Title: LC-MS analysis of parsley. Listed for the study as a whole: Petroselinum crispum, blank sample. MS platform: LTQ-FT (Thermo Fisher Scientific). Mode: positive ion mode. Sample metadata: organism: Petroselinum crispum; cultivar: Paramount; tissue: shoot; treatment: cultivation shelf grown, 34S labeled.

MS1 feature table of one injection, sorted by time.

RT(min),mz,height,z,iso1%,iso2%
33.75,415.1591,7.5e4,-,-,-
33.75,521.2002,3.5e4,-,-,-
33.75,1124.1148,2.6e4,-,-,-
33.75,518.4646,2.1e4,-,-,-
33.84,468.2071,1.2e5,1,21,-
33.84,529.2480,1.2e5,1,27,-
33.84,573.2647,1.1e5,-,-,-
33.84,1073.5487,4.2e4,-,-,-
33.84,500.2700,3.9e4,-,-,-
33.84,496.2382,3.8e4,-,-,-
33.84,962.2465,3.1e4,-,-,-
33.84,488.2702,2.9e4,-,-,-
33.93,337.1490,1.4e5,1,16,-
33.93,910.3172,1.2e5,-,-,-
33.93,577.1553,4.7e4,-,-,-
33.93,967.4217,3.2e4,-,-,-
33.99,389.1068,5.8e4,-,-,-
33.99,427.2173,3.4e4,-,-,-
33.99,466.1796,2.0e4,-,-,-
34.07,502.2146,4.9e4,-,-,-
34.20,321.0814,1.2e5,-,-,-
34.20,485.1060,8.9e4,-,-,-
34.20,454.2271,8.9e4,-,-,-
34.20,582.7865,8.7e4,-,-,-
34.20,582.5378,7.1e4,2,112,-
34.20,492.2065,4.4e4,-,-,-
34.20,419.1900,4.3e4,-,-,-
34.20,422.0866,4.1e4,-,-,-
34.20,868.2316,4.0e4,-,-,-
34.20,834.3627,3.3e4,-,-,-
34.20,837.3039,3.2e4,-,-,-
34.20,815.3134,3.2e4,-,-,-
34.20,611.2138,2.3e4,-,-,-
34.24,683.2749,1.6e5,1,34,-
34.24,579.1931,7.4e4,-,-,-
34.24,853.2715,5.0e4,-,-,-
34.24,711.2327,4.7e4,-,-,-
34.24,562.0730,3.3e4,-,-,-
34.24,429.1386,3.3e4,-,-,-
34.24,471.1330,2.7e4,-,-,-
34.24,437.2029,2.6e4,-,-,-
34.29,750.2053,3.3e4,-,-,-
34.29,967.4093,2.8e4,-,-,-
34.29,204.0865,2.8e4,-,-,-
34.29,795.3050,2.3e4,-,-,-
34.34,414.2331,2.0e5,1,16,-
34.34,572.2313,6.7e4,2,46,-
34.34,471.2422,6.7e4,-,-,-
34.34,906.3409,4.5e4,-,-,-
34.34,1123.5493,3.6e4,-,-,-
34.34,560.3214,2.9e4,-,-,-
34.34,677.0206,2.6e4,-,-,-
34.34,423.0934,2.5e4,-,-,-
34.34,430.2283,2.1e4,-,-,-
34.38,775.2995,2.1e5,1,29,16
34.38,407.1309,1.8e5,1,18,-
34.38,737.3420,1.7e5,1,37,-
34.38,265.0915,1.7e5,-,-,-
34.38,605.3010,1.6e5,1,24,-
34.38,699.3417,1.6e5,1,33,-
34.38,366.2121,1.2e5,1,16,-
34.38,790.2544,1.2e5,1,35,-
34.38,759.3254,1.2e5,1,35,-
34.38,764.3002,1.2e5,2,59,-
34.38,765.3024,1.2e5,-,-,-
34.38,869.3844,1.1e5,1,34,-
34.38,948.3836,9.9e4,2,69,-
34.38,761.3003,9.3e4,-,-,-
34.38,391.1570,7.9e4,-,-,-
34.38,580.2205,7.9e4,2,56,-
34.38,427.1443,7.4e4,-,-,-
34.38,237.1331,6.6e4,-,-,-
34.38,507.2079,6.0e4,-,-,-
34.38,394.2434,5.9e4,-,-,-
34.38,388.1482,5.7e4,-,-,-
34.38,1158.4214,5.4e4,1,50,-
34.38,396.1354,5.1e4,2,37,-
34.38,734.3832,5.0e4,-,-,-
34.38,1132.4731,5.0e4,1,60,-
34.38,259.0809,4.6e4,-,-,-
34.38,1129.4699,4.6e4,-,-,-
34.38,947.8838,4.2e4,-,-,-
34.38,525.2165,3.5e4,-,-,-
34.38,940.4057,3.4e4,-,-,-
34.38,518.2421,3.2e4,-,-,-
34.38,473.2575,2.9e4,-,-,-
34.38,428.2131,2.9e4,-,-,-
34.38,463.2167,2.6e4,-,-,-
34.38,561.1966,2.4e4,-,-,-
34.38,736.3977,2.2e4,-,-,-
34.43,433.1698,1.2e5,1,20,-
34.43,387.1419,3.9e4,-,-,-
34.43,627.2865,2.7e4,-,-,-
34.43,481.2293,2.3e4,-,-,-
34.47,410.2009,3.4e4,-,-,-
34.52,803.2223,1.4e5,1,39,-
34.52,454.1906,1.3e5,-,-,-
34.52,483.2348,9.2e4,1,39,-
34.52,686.2852,6.2e4,-,-,-
34.52,331.1020,4.9e4,-,-,-
34.52,540.1907,4.6e4,-,-,-
34.52,531.2282,4.0e4,-,-,-
34.52,964.8290,3.5e4,-,-,-
34.52,665.2273,3.1e4,-,-,-
34.52,291.1072,2.7e4,-,-,-
34.52,405.2112,2.7e4,-,-,-
34.58,495.2410,7.8e4,1,27,-
34.58,512.2689,4.3e4,-,-,-
34.66,318.1179,5.7e4,-,-,-
34.66,425.0923,4.5e4,-,-,-
34.66,339.0468,2.5e4,-,-,-
34.66,516.1939,2.4e4,-,-,-
34.82,341.0864,3.8e4,-,-,-
34.89,370.2065,7.3e4,1,38,-
34.89,363.1047,6.6e4,-,-,-
34.89,531.2052,3.4e4,-,-,-
34.94,351.1771,1.2e5,-,-,-
34.94,427.2168,1.2e5,1,21,-
34.94,353.1955,1.1e5,-,-,-
34.94,406.2429,1.0e5,-,-,-
34.94,666.3172,8.1e4,-,-,-
34.94,497.2742,6.2e4,-,-,-
34.94,695.3472,5.3e4,-,-,-
34.94,642.2600,4.6e4,-,-,-
34.94,367.1598,3.7e4,-,-,-
34.94,712.1916,3.3e4,-,-,-
34.94,434.2741,3.0e4,-,-,-
34.94,347.1314,2.8e4,-,-,-
34.94,295.1752,2.5e4,-,-,-
34.94,703.2088,2.1e4,-,-,-
35.05,667.2471,5.5e4,-,-,-
35.05,377.1776,2.7e4,-,-,-
35.05,497.2207,2.7e4,-,-,-
35.05,355.1960,2.6e4,-,-,-
35.12,387.0919,5.4e4,-,-,-
35.12,400.2538,5.4e4,-,-,-
35.12,454.2275,3.1e4,-,-,-
35.12,356.2271,2.5e4,-,-,-
35.12,456.2082,2.3e4,-,-,-
35.12,393.1531,2.2e4,-,-,-
35.20,367.1334,1.1e5,1,24,-
35.20,209.1018,2.8e4,-,-,-
35.20,437.2030,2.4e4,-,-,-
35.20,479.2098,2.3e4,-,-,-
35.20,528.1701,2.3e4,-,-,-
35.29,444.2070,6.2e4,-,-,-
35.29,433.1703,4.0e4,-,-,-
35.29,433.1113,3.5e4,-,-,-
35.29,379.1595,2.6e4,-,-,-
35.37,406.1701,5.2e4,-,-,-
35.37,467.1539,2.9e4,-,-,-
35.37,369.1632,2.4e4,-,-,-
35.44,442.1441,1.7e5,-,-,-
35.44,457.1106,4.8e4,-,-,-
35.44,661.2885,4.3e4,-,-,-
35.51,325.0916,8.5e4,-,-,-
35.51,439.2168,6.7e4,-,-,-
35.51,713.1549,6.1e4,-,-,-
35.51,312.1648,5.7e4,-,-,-
35.51,295.1384,4.8e4,-,-,-
35.51,434.2004,3.2e4,-,-,-
35.60,457.1909,1.5e5,-,-,-
35.60,778.3692,1.1e5,-,-,-
35.60,399.1647,1.1e5,-,-,-
35.60,474.2179,8.7e4,-,-,-
35.60,295.1023,7.3e4,-,-,-
35.60,381.1750,6.3e4,-,-,-
35.60,419.1311,4.5e4,-,-,-
35.60,426.2326,4.5e4,-,-,-
35.60,487.2297,3.9e4,-,-,-
35.60,304.1388,3.0e4,-,-,-
35.60,363.1650,2.3e4,-,-,-
35.60,434.0856,2.2e4,-,-,-
35.68,400.1815,2.0e5,-,-,-
35.68,541.2751,1.7e5,1,29,-
35.68,383.1543,1.3e5,1,17,-
35.68,421.1102,1.2e5,-,-,-
35.68,428.2118,1.1e5,1,27,-
35.68,405.1360,5.2e4,-,-,-
35.68,455.2385,4.3e4,1,33,-
35.68,525.2140,3.3e4,-,-,-
35.68,882.4084,2.8e4,-,-,-
35.75,573.3010,8.3e4,-,-,-
35.75,507.2069,6.9e4,1,19,-
35.75,413.2009,2.8e4,-,-,-
35.81,476.1756,5.6e4,-,-,-
35.81,589.1857,5.4e4,-,-,-
35.81,395.1685,3.0e4,-,-,-
35.81,471.1518,2.3e4,-,-,-
35.81,483.7208,2.3e4,-,-,-
35.86,645.3203,1.8e5,1,32,-
35.86,619.2488,6.3e4,-,-,-
35.86,144.0806,5.9e4,-,-,-
35.86,301.0702,5.9e4,-,-,-
35.86,471.2410,5.5e4,-,-,-
35.86,750.2030,5.2e4,-,-,-
35.86,1120.6269,3.7e4,-,-,-
35.86,459.1495,3.5e4,-,-,-
35.86,353.2163,2.9e4,-,-,-
35.86,415.0808,2.8e4,-,-,-
35.86,847.0661,2.7e4,-,-,-
35.86,846.0611,2.1e4,-,-,-
35.86,613.6935,2.1e4,-,-,-
35.91,488.2086,1.7e5,-,-,-
35.91,707.1250,7.5e4,-,-,-
35.91,161.1072,6.8e4,-,-,-
35.91,653.2072,4.2e4,-,-,-
35.91,677.1673,4.2e4,-,-,-
35.91,706.1174,4.0e4,-,-,-
35.91,747.0950,3.1e4,-,-,-
35.91,560.3229,2.8e4,-,-,-
35.91,610.5668,2.7e4,-,-,-
35.98,670.2335,1.7e5,1,36,-
35.98,327.1069,1.1e5,-,-,-
35.98,469.2533,1.1e5,-,-,-
35.98,491.1536,7.7e4,1,35,-
35.98,291.1433,7.0e4,-,-,-
35.98,309.1536,6.4e4,-,-,-
35.98,635.2527,5.1e4,-,-,-
35.98,263.1128,4.6e4,-,-,-
35.98,518.4653,3.1e4,-,-,-
35.98,802.2826,3.1e4,-,-,-
36.05,389.2166,9.8e4,-,-,-
36.05,707.2752,7.5e4,-,-,-
36.05,865.2355,4.5e4,-,-,-
36.05,677.0199,3.3e4,-,-,-
36.05,612.6496,3.1e4,-,-,-
36.05,491.2134,2.5e4,-,-,-
36.12,339.0918,1.3e5,1,17,-
36.12,347.1695,5.0e4,-,-,-
36.12,509.2203,4.6e4,-,-,-
36.12,519.2110,4.3e4,-,-,-
36.12,321.0808,4.3e4,-,-,-
36.12,449.1078,3.9e4,-,-,-
36.12,523.1736,3.8e4,-,-,-
36.12,591.2281,3.5e4,-,-,-
36.12,427.1801,3.3e4,-,-,-
36.12,864.2335,3.2e4,-,-,-
36.12,516.9754,3.0e4,-,-,-
36.12,613.6863,2.7e4,-,-,-
36.12,748.6464,2.5e4,-,-,-
36.18,979.3058,1.3e5,1,56,-
36.18,828.3493,1.3e5,1,40,-
36.18,489.1605,9.4e4,1,28,-
36.18,372.1652,5.8e4,-,-,-
36.18,521.2591,4.6e4,-,-,-
36.18,309.0962,3.7e4,-,-,-
36.23,365.0627,7.9e4,-,-,-
36.23,309.1908,7.1e4,-,-,-
36.23,673.2298,3.5e4,-,-,-
36.23,565.2493,2.5e4,-,-,-
36.23,340.1593,2.1e4,-,-,-
36.29,499.1657,2.1e5,1,20,-
36.29,425.0923,2.1e5,1,15,-
36.29,502.2495,1.7e5,1,22,-
36.29,516.1951,1.5e5,-,-,-
36.29,407.0810,3.8e4,-,-,-
36.29,530.2796,3.3e4,-,-,-
36.29,249.0606,2.6e4,-,-,-
36.34,476.1865,4.8e4,-,-,-
36.34,371.2063,4.7e4,-,-,-
36.34,305.1227,2.4e4,-,-,-
36.47,325.1391,1.8e5,-,-,-
36.47,504.2192,1.1e5,-,-,-
36.47,337.1490,6.8e4,-,-,-
36.47,319.1384,2.6e4,-,-,-
36.54,479.1176,1.3e5,1,17,-
36.54,283.1174,4.1e4,-,-,-
36.54,317.0654,4.1e4,-,-,-
36.54,517.2060,4.0e4,-,-,-
36.54,773.2125,3.6e4,-,-,-
36.61,433.1701,1.0e5,-,-,-
36.61,733.2807,6.1e4,-,-,-
36.61,353.2176,2.5e4,-,-,-
36.67,727.2064,1.3e5,-,-,-
36.67,450.1964,7.1e4,-,-,-
36.67,346.1859,5.4e4,-,-,-
36.67,465.2310,4.6e4,-,-,-
36.67,204.0865,3.4e4,-,-,-
36.67,415.1558,2.2e4,-,-,-
36.73,225.0967,1.4e5,-,-,-
36.73,372.1284,5.1e4,-,-,-
36.73,561.1955,4.0e4,-,-,-
36.73,1124.1155,3.9e4,-,-,-
36.73,1120.6168,3.8e4,-,-,-
36.73,959.6839,3.8e4,-,-,-
36.73,478.2276,3.0e4,-,-,-
36.73,377.1444,2.7e4,-,-,-
36.73,846.0586,2.6e4,-,-,-
36.73,357.1069,2.5e4,-,-,-
36.73,847.0583,2.4e4,-,-,-
36.80,533.1863,1.3e5,1,28,-
36.80,577.1547,9.3e4,-,-,-
36.80,550.2140,5.2e4,-,-,-
36.80,457.1106,4.4e4,-,-,-
36.80,398.2015,4.3e4,-,-,-
36.80,434.1736,2.8e4,-,-,-
36.88,967.4174,3.6e4,-,-,-
36.88,307.1749,3.1e4,-,-,-
36.88,562.0729,2.7e4,-,-,-
36.88,335.1340,2.1e4,-,-,-
36.95,356.1054,1.4e5,-,-,-
36.95,413.2009,1.2e5,-,-,-
36.95,381.1746,9.3e4,-,-,-
36.95,247.0963,7.7e4,-,-,-
36.95,444.1851,5.3e4,-,-,-
36.95,283.1538,4.2e4,-,-,-
36.95,445.2078,4.1e4,-,-,-
37.04,439.2158,9.5e4,-,-,-
37.04,404.1003,2.6e4,-,-,-
37.12,480.2436,1.8e5,1,21,-
37.12,452.1901,7.8e4,-,-,-
37.12,501.1594,5.2e4,-,-,-
37.12,889.2210,4.1e4,-,-,-
37.12,503.2496,4.0e4,-,-,-
37.12,509.1772,3.4e4,-,-,-
37.25,389.2167,2.0e5,1,25,-
37.25,660.8157,1.3e5,-,-,-
37.25,882.3965,5.9e4,-,-,-
37.25,437.2019,4.9e4,-,-,-
37.25,497.2216,3.7e4,-,-,-
37.31,673.2698,2.0e5,1,36,-
37.31,805.3125,1.9e5,1,43,-
37.31,667.2440,1.9e5,-,-,-
37.31,441.1151,1.6e5,1,19,-
37.31,295.1021,1.3e5,-,-,-
37.31,403.1595,1.2e5,-,-,-
37.31,843.2671,1.2e5,-,-,-
37.31,265.0915,1.1e5,-,-,-
37.31,858.2232,1.0e5,1,43,-
37.31,829.2691,9.3e4,-,-,-
37.31,832.2674,8.0e4,-,-,-
37.31,631.1944,6.9e4,-,-,-
37.31,464.2116,5.8e4,-,-,-
37.31,718.2514,4.3e4,-,-,-
37.31,430.1192,3.9e4,-,-,-
37.31,259.0808,3.6e4,-,-,-
37.31,1105.7686,2.6e4,-,-,-
37.31,389.1796,2.2e4,-,-,-
37.35,538.2855,1.1e5,-,-,-
37.35,827.2935,7.0e4,1,43,-
37.35,456.0707,6.8e4,-,-,-
37.35,521.2581,5.7e4,-,-,-
37.35,422.1337,4.6e4,-,-,-
37.35,393.1510,3.8e4,-,-,-
37.39,758.2669,6.7e4,-,-,-
37.45,1120.6058,3.8e4,-,-,-
37.45,1127.6343,3.2e4,-,-,-
37.45,612.6437,3.0e4,-,-,-
37.51,322.0907,1.3e5,-,-,-
37.51,425.1739,1.1e5,-,-,-
37.51,425.0921,6.7e4,-,-,-
37.51,356.1165,5.9e4,-,-,-
37.51,494.1866,5.4e4,-,-,-
37.51,614.7368,4.3e4,-,-,-
37.57,465.2335,1.2e5,-,-,-
37.57,684.2120,9.9e4,-,-,-
37.57,694.2532,6.6e4,-,-,-
37.57,449.1087,5.9e4,-,-,-
37.57,337.1495,4.8e4,-,-,-
37.57,625.1764,4.2e4,-,-,-
37.64,798.3388,1.3e5,-,-,-
37.64,482.2592,1.2e5,-,-,-
37.64,333.1904,5.7e4,-,-,-
37.64,316.1013,5.2e4,-,-,-
37.64,614.7434,3.8e4,-,-,-
37.64,461.1686,2.4e4,-,-,-
37.70,447.2222,8.8e4,-,-,-
37.70,452.1902,6.3e4,-,-,-
37.70,478.1903,5.3e4,-,-,-
37.70,507.2026,2.2e4,-,-,-
37.76,458.2589,1.5e5,-,-,-
37.76,627.1907,7.4e4,-,-,-
37.76,454.2279,4.9e4,-,-,-
37.76,1124.1161,3.3e4,-,-,-
37.81,371.2061,1.9e5,-,-,-
37.81,339.0920,9.7e4,-,-,-
37.81,412.2176,6.9e4,-,-,-
37.81,456.2069,5.6e4,-,-,-
37.81,427.1227,3.7e4,-,-,-
37.81,321.0814,2.6e4,-,-,-
37.88,344.1334,7.0e4,-,-,-
37.88,611.1596,4.6e4,-,-,-
37.88,439.1810,3.9e4,-,-,-
38.01,317.0650,7.4e4,-,-,-
38.01,765.1280,6.2e4,-,-,-
38.01,452.2128,6.1e4,-,-,-
38.01,417.1746,4.9e4,-,-,-
38.01,520.3411,2.4e4,-,-,-
38.01,726.9150,2.0e4,-,-,-
38.08,479.1179,1.6e5,1,23,-
38.08,625.1735,4.2e4,-,-,-
38.08,726.9685,2.6e4,-,-,-
38.14,556.2384,1.2e5,1,32,-
38.14,519.2134,3.8e4,-,-,-
38.14,368.5897,2.6e4,-,-,-
38.14,751.1261,2.6e4,-,-,-
38.18,406.2432,2.0e5,-,-,-
38.18,434.2739,8.8e4,-,-,-
38.18,209.1536,7.7e4,-,-,-
